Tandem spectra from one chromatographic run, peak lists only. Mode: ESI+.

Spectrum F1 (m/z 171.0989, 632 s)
over 30% at m/z 60.985 / 67.937 / 69.071 / 72.079 / 93.974 / 94.974 / 96.939 / 97.937 / 98.945 / 120.948 / 122.970 / 142.896 / 153.062 / 171.097.
10 to 30% at m/z 79.052 / 79.952 / 95.082.
up to 10% at m/z 61.020 / 67.958 / 69.086 / 70.066 / 98.986.

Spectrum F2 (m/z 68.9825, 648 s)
over 30% at m/z 42.034.
10 to 30% at m/z 41.038 / 49.987.
up to 10% at m/z 42.058.

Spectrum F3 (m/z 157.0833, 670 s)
over 30% at m/z 52.948 / 96.937.
10 to 30% at m/z 44.992 / 51.940 / 56.943 / 65.038 / 66.042 / 78.033 / 83.929 / 83.940 / 85.079 / 109.046.
up to 10% at m/z 45.005 / 72.985 / 78.966 / 80.051 / 95.945 / 96.112 / 97.996 / 138.949.

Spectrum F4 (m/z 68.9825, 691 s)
over 30% at m/z 42.035.
10 to 30% at m/z 41.039.
up to 10% at m/z 40.489 / 53.037.

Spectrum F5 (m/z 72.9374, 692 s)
over 30% at m/z 55.935 / 72.937.
10 to 30% at m/z 44.992.
up to 10% at m/z 43.019 / 44.049 / 45.034.

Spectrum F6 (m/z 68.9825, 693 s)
over 30% at m/z 41.014 / 41.038 / 42.032.

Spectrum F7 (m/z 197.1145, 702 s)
over 30% at m/z 69.069 / 95.060 / 136.883 / 148.964 / 197.112.
10 to 30% at m/z 82.955 / 119.050 / 139.076.
up to 10% at m/z 55.934 / 70.939 / 139.181.

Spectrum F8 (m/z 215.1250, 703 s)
over 30% at m/z 70.067 / 84.937 / 84.960 / 93.974 / 139.070 / 140.914 / 152.999 / 166.882 / 215.126.
10 to 30% at m/z 96.921 / 97.025 / 98.977 / 123.080 / 124.901 / 142.937.
up to 10% at m/z 81.066 / 94.010 / 174.920 / 182.868.

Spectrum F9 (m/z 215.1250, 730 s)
over 30% at m/z 215.125.
10 to 30% at m/z 140.918 / 154.072.
up to 10% at m/z 67.933 / 70.063 / 84.956 / 182.918 / 186.104 / 186.865 / 187.949 / 197.039.

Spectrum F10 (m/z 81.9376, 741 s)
over 30% at m/z 41.038 / 53.038.

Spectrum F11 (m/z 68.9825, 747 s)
over 30% at m/z 41.003 / 41.039 / 42.034.
10 to 30% at m/z 42.238.

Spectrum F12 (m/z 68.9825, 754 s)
over 30% at m/z 40.017 / 42.033.

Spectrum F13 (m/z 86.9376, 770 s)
over 30% at m/z 69.933 / 70.943.
10 to 30% at m/z 40.970 / 43.018 / 43.053 / 54.937 / 55.933 / 86.936.
up to 10% at m/z 70.974 / 71.071.

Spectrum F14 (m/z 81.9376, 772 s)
over 30% at m/z 41.039 / 54.947 / 67.043 / 80.055.
up to 10% at m/z 67.081 / 67.094.

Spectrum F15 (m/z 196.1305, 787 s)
over 30% at m/z 55.936 / 79.053 / 111.968 / 120.989 / 124.963 / 136.998 / 145.907 / 147.959 / 148.965 / 150.915 / 154.978 / 163.954 / 164.961 / 178.973.
10 to 30% at m/z 84.079 / 154.087 / 155.165 / 160.897.
up to 10% at m/z 57.034 / 145.936 / 152.964.

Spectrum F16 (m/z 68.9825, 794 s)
over 30% at m/z 41.039 / 42.035 / 65.965.
up to 10% at m/z 41.061 / 41.074 / 65.996.

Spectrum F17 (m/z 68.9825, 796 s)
over 30% at m/z 68.951 / 68.959 / 69.045.

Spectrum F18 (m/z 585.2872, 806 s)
over 30% at m/z 116.070 / 173.091 / 197.126 / 326.173 / 408.188 / 452.212.
10 to 30% at m/z 125.070 / 143.082 / 257.159 / 280.165 / 298.171 / 361.166 / 377.177 / 378.184 / 407.190 / 413.199 / 434.198 / 462.931 / 470.227 / 500.716 / 518.952 / 549.249 / 585.289.
up to 10% at m/z 184.070 / 260.122 / 326.151 / 349.119 / 369.169 / 380.191 / 395.195 / 452.733 / 456.233 / 479.152 / 501.764 / 517.766 / 521.754.

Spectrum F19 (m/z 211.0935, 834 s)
over 30% at m/z 70.067 / 84.937 / 122.102 / 138.961 / 151.078 / 151.862 / 174.958 / 190.975.
10 to 30% at m/z 104.959 / 155.084 / 165.865 / 183.852 / 193.081.
up to 10% at m/z 84.963 / 128.960 / 148.969.

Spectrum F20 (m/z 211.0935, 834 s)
over 30% at m/z 43.019 / 84.960 / 86.062 / 93.973 / 126.877 / 131.915 / 148.942 / 155.082 / 167.036 / 182.976 / 183.851.
10 to 30% at m/z 70.063 / 100.935 / 211.090.

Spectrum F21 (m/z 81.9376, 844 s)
over 30% at m/z 54.034.
10 to 30% at m/z 55.934.
up to 10% at m/z 67.551.

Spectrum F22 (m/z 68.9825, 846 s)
over 30% at m/z 42.036.

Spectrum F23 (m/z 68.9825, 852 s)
over 30% at m/z 41.040 / 42.034.

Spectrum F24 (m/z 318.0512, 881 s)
over 30% at m/z 93.974 / 138.961 / 154.046 / 204.919 / 240.891 / 254.863 / 318.047.
10 to 30% at m/z 115.962 / 157.085 / 164.870 / 167.078 / 205.006 / 210.995 / 244.860 / 248.981 / 272.030.
up to 10% at m/z 120.884 / 204.977.

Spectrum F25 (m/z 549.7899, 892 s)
over 30% at m/z 110.071 / 549.788.
10 to 30% at m/z 296.149 / 324.144.
up to 10% at m/z 86.096 / 111.075 / 138.066 / 158.091 / 159.092 / 165.076 / 175.119 / 195.087 / 297.156 / 306.118 / 307.119 / 316.129 / 325.149 / 435.176 / 453.186 / 472.745 / 481.256 / 540.780 / 541.283.

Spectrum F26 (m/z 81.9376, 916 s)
over 30% at m/z 40.004 / 40.989 / 67.042.
10 to 30% at m/z 67.057 / 80.057.
up to 10% at m/z 49.945.

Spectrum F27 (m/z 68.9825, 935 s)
over 30% at m/z 40.985 / 41.039 / 42.034 / 56.965.
10 to 30% at m/z 40.922.

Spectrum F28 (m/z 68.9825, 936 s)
over 30% at m/z 41.038 / 42.034 / 65.965.
10 to 30% at m/z 44.985.

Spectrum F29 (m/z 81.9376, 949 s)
over 30% at m/z 62.962 / 67.040 / 79.053.
10 to 30% at m/z 66.047.
up to 10% at m/z 62.989.

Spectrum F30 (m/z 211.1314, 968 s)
over 30% at m/z 81.069 / 211.128.
10 to 30% at m/z 57.069 / 82.957 / 126.975 / 174.963.
up to 10% at m/z 56.964 / 56.992 / 81.106 / 85.027 / 85.078 / 116.999 / 117.069 / 127.008 / 138.952 / 148.904 / 148.926 / 148.951 / 151.865 / 162.976 / 165.857.

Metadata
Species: Homo sapiens
Mass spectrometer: 6545 Q-TOF LC/MS
Study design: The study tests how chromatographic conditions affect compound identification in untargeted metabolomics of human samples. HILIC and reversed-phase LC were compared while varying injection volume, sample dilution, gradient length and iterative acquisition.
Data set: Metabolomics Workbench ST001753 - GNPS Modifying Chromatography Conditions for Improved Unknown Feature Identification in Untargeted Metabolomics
